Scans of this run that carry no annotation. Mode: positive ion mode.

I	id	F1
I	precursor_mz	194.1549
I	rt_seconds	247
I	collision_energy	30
Mass	RelativeIntensity [%]
98.0603	1
135.0446	4
194.1547	100

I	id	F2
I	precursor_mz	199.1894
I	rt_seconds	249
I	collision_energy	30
Mass	RelativeIntensity [%]
74.0966	1
83.0854	1
100.0760	1
199.1895	100

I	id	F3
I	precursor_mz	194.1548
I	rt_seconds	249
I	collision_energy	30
Mass	RelativeIntensity [%]
84.0445	1
98.0603	1
135.0444	4
194.1547	100

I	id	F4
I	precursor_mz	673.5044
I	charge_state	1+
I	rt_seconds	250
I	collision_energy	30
Mass	RelativeIntensity [%]
108.9979	1
335.2212	17
391.2465	8
673.5041	100

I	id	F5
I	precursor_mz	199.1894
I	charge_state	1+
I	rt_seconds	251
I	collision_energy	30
Mass	RelativeIntensity [%]
74.0966	1
199.1895	100

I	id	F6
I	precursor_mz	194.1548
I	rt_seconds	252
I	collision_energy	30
Mass	RelativeIntensity [%]
98.0604	1
135.0445	5
194.1547	100

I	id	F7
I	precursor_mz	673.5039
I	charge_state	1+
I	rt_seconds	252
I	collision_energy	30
Mass	RelativeIntensity [%]
304.1837	2
335.2208	10
391.2488	6
581.4838	1
673.5042	100

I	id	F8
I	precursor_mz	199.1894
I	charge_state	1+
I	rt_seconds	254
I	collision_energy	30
Mass	RelativeIntensity [%]
74.0965	1
83.0859	1
199.1894	100

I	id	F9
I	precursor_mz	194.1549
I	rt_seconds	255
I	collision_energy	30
Mass	RelativeIntensity [%]
98.0604	1
135.0445	4
194.1547	100

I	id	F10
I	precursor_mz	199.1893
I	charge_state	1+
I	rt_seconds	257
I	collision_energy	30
Mass	RelativeIntensity [%]
74.0967	1
84.0891	1
199.1894	100

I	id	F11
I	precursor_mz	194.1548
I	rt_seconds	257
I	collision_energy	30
Mass	RelativeIntensity [%]
98.0604	1
135.0447	4
194.1547	100

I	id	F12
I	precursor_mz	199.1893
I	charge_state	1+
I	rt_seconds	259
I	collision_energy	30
Mass	RelativeIntensity [%]
74.0967	1
199.1895	100

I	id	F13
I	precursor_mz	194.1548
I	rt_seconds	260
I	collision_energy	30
Mass	RelativeIntensity [%]
98.0601	1
135.0445	4
194.1547	100

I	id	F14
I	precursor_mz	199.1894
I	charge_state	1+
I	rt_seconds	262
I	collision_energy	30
Mass	RelativeIntensity [%]
74.0967	1
84.0893	1
199.1895	100

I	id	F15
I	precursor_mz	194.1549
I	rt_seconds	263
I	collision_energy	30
Mass	RelativeIntensity [%]
98.0603	1
135.0444	5
194.1547	100

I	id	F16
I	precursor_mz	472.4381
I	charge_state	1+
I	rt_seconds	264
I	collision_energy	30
Mass	RelativeIntensity [%]
89.4915	71
200.9531	100
202.5637	89
275.8627	83
297.0923	90

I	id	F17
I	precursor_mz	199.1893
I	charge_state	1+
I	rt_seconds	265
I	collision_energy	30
Mass	RelativeIntensity [%]
74.0966	1
83.0857	1
84.0892	1
100.0759	1
199.1895	100

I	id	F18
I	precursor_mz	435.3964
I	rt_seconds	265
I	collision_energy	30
Mass	RelativeIntensity [%]
79.1465	20
96.1900	23
166.0873	100

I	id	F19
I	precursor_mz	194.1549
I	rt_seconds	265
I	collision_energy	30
Mass	RelativeIntensity [%]
98.0604	1
135.0447	5
194.1547	100

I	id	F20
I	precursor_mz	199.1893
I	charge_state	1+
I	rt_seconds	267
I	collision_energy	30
Mass	RelativeIntensity [%]
74.0966	1
199.1895	100

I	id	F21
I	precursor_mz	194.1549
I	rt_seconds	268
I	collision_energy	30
Mass	RelativeIntensity [%]
98.0602	1
135.0447	4
194.1547	100

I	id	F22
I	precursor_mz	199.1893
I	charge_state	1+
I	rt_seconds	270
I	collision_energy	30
Mass	RelativeIntensity [%]
74.0966	1
199.1894	100

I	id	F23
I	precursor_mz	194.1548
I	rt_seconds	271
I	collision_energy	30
Mass	RelativeIntensity [%]
98.0604	1
135.0446	4
194.1547	100

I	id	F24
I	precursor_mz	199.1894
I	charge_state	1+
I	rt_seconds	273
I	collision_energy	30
Mass	RelativeIntensity [%]
74.0965	1
83.0856	1
199.1894	100

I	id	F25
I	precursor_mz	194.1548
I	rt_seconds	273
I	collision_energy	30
Mass	RelativeIntensity [%]
98.0605	1
135.0443	4
194.1547	100

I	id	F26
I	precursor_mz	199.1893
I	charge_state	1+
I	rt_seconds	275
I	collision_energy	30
Mass	RelativeIntensity [%]
74.0966	1
100.0759	1
199.1894	100

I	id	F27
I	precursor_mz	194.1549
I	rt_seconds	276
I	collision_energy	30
Mass	RelativeIntensity [%]
98.0602	1
135.0447	4
194.1548	100

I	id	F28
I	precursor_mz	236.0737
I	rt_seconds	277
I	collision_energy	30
Mass	RelativeIntensity [%]
104.0709	50
141.0006	26
219.0484	100
236.0712	7

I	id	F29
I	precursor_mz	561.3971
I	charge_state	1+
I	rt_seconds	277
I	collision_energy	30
Mass	RelativeIntensity [%]
146.8606	1
200.9792	1
540.0271	1
561.3970	100

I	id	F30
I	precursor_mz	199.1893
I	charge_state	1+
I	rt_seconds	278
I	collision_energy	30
Mass	RelativeIntensity [%]
74.0966	1
199.1895	100

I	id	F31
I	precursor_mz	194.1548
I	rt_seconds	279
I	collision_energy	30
Mass	RelativeIntensity [%]
98.0603	1
135.0446	4
194.1547	100

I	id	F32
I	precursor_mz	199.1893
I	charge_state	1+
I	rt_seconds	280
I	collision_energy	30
Mass	RelativeIntensity [%]
74.0966	1
83.0857	1
199.1894	100

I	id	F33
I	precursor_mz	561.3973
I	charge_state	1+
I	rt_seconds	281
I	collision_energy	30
Mass	RelativeIntensity [%]
94.1180	2
440.8718	2
561.3970	100

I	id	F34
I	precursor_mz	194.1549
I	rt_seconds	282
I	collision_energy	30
Mass	RelativeIntensity [%]
98.0603	1
135.0446	4
194.1548	100

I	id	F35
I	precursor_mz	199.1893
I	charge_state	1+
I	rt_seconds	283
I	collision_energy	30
Mass	RelativeIntensity [%]
74.0967	1
100.0761	1
199.1894	100

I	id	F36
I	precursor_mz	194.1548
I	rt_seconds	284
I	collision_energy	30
Mass	RelativeIntensity [%]
98.0603	1
135.0446	4
194.1547	100

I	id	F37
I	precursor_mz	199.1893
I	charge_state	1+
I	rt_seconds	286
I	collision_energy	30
Mass	RelativeIntensity [%]
74.0967	1
100.0761	1
197.0353	1
199.1895	100

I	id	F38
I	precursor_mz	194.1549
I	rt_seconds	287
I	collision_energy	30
Mass	RelativeIntensity [%]
98.0603	1
135.0446	4
194.1547	100

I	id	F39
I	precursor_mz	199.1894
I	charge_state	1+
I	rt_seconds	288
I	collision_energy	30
Mass	RelativeIntensity [%]
74.0967	1
83.0860	1
100.0756	1
199.1895	100

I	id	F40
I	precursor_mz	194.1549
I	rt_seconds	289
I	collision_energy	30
Mass	RelativeIntensity [%]
98.0603	1
135.0446	4
194.1547	100

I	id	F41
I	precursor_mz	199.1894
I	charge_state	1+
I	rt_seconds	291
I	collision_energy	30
Mass	RelativeIntensity [%]
74.0966	1
199.1895	100

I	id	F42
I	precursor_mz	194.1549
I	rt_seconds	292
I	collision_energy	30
Mass	RelativeIntensity [%]
98.0602	1
135.0446	4
194.1547	100

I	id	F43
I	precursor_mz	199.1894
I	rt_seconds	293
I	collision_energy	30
Mass	RelativeIntensity [%]
74.0966	1
100.0764	1
199.1895	100

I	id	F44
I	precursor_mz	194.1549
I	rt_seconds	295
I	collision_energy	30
Mass	RelativeIntensity [%]
98.0602	1
135.0446	4
194.1547	100

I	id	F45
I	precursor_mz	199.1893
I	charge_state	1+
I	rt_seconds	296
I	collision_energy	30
Mass	RelativeIntensity [%]
74.0964	1
83.0858	1
199.1895	100

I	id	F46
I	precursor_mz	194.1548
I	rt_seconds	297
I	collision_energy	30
Mass	RelativeIntensity [%]
98.0603	1
135.0445	4
194.1547	100

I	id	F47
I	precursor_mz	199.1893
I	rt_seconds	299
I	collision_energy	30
Mass	RelativeIntensity [%]
74.0965	1
83.0857	1
199.1895	100

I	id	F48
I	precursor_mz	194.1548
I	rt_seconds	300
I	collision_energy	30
Mass	RelativeIntensity [%]
98.0601	1
135.0444	4
194.1547	100

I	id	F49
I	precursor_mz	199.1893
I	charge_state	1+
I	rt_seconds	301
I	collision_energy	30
Mass	RelativeIntensity [%]
74.0966	1
196.9393	1
199.1894	100

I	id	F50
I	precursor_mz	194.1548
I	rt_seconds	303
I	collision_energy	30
Mass	RelativeIntensity [%]
98.0602	1
135.0445	4
194.1547	100

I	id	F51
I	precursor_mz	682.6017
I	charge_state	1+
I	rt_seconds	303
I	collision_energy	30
Mass	RelativeIntensity [%]
74.0966	87
95.0852	80
264.2694	100
298.1395	47
337.2734	70
339.2906	93
601.5201	68

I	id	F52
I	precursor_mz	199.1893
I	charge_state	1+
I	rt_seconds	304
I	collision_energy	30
Mass	RelativeIntensity [%]
74.0966	1
83.0856	1
100.0761	1
199.1894	100

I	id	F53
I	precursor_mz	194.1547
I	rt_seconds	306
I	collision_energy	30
Mass	RelativeIntensity [%]
98.0604	1
135.0446	4
194.1547	100

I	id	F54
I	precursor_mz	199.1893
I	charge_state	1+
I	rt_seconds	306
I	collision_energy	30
Mass	RelativeIntensity [%]
74.0967	1
199.1894	100

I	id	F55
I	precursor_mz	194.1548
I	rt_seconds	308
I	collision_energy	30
Mass	RelativeIntensity [%]
98.0603	1
135.0446	4
194.1547	100

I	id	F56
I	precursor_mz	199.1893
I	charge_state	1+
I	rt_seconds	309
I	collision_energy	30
Mass	RelativeIntensity [%]
74.0965	1
199.1894	100

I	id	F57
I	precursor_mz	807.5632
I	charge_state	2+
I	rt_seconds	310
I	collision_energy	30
Mass	RelativeIntensity [%]
71.0732	1
75.6084	1
82.1715	3
82.1773	1
86.0967	19
146.9821	18
184.0731	1
516.5170	3
534.5267	1
556.5085	70
556.5929	1
680.5013	57
681.5012	1
739.5748	100

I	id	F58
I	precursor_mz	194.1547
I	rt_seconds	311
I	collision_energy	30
Mass	RelativeIntensity [%]
98.0602	1
135.0445	4
194.1547	100

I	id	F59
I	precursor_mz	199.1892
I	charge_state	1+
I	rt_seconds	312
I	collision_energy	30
Mass	RelativeIntensity [%]
74.0966	1
199.1894	100

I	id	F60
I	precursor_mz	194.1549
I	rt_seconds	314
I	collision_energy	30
Mass	RelativeIntensity [%]
84.0449	1
135.0445	4
194.1547	100

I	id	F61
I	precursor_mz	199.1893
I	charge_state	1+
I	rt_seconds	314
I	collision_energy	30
Mass	RelativeIntensity [%]
74.0967	1
100.0759	1
199.1895	100

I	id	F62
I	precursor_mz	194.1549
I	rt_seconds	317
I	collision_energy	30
Mass	RelativeIntensity [%]
98.0604	1
135.0444	4
194.1547	100

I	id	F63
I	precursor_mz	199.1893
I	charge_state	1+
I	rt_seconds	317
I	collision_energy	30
Mass	RelativeIntensity [%]
74.0966	1
100.0760	1
199.1895	100

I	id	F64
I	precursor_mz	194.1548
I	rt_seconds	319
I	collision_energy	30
Mass	RelativeIntensity [%]
98.0604	1
135.0446	4
194.1547	100

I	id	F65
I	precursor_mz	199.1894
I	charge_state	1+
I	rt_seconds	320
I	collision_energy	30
Mass	RelativeIntensity [%]
74.0965	1
199.1895	100

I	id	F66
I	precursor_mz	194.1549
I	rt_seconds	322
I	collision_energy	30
Mass	RelativeIntensity [%]
98.0603	1
135.0446	4
194.1547	100

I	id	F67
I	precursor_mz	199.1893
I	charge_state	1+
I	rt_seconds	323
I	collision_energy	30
Mass	RelativeIntensity [%]
74.0968	1
83.0858	1
199.1895	100

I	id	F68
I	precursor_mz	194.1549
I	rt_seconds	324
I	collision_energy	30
Mass	RelativeIntensity [%]
98.0603	1
135.0446	4
194.1547	100

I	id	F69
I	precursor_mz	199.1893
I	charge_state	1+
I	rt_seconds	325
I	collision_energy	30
Mass	RelativeIntensity [%]
74.0967	1
83.0859	1
199.1895	100

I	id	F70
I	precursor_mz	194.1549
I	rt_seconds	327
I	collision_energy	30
Mass	RelativeIntensity [%]
135.0446	3
194.1547	100

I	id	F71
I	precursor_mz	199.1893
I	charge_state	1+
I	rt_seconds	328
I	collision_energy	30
Mass	RelativeIntensity [%]
74.0966	1
100.0763	1
199.1895	100

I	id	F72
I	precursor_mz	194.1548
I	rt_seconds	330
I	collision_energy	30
Mass	RelativeIntensity [%]
98.0604	1
135.0443	4
194.1547	100

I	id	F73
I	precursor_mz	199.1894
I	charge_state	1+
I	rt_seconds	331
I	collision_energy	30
Mass	RelativeIntensity [%]
74.0965	1
84.0893	1
100.0761	1
199.1894	100

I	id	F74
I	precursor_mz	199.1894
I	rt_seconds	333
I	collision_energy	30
Mass	RelativeIntensity [%]
74.0966	1
199.1895	100

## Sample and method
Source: Homo sapiens
Acquired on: Thermo Q Exactive Plus Orbitrap
Method: CSH, positive mode
Time: time point 8
Material: jejunum lumen supernatant
Sample: factor: Time point 8
Dataset: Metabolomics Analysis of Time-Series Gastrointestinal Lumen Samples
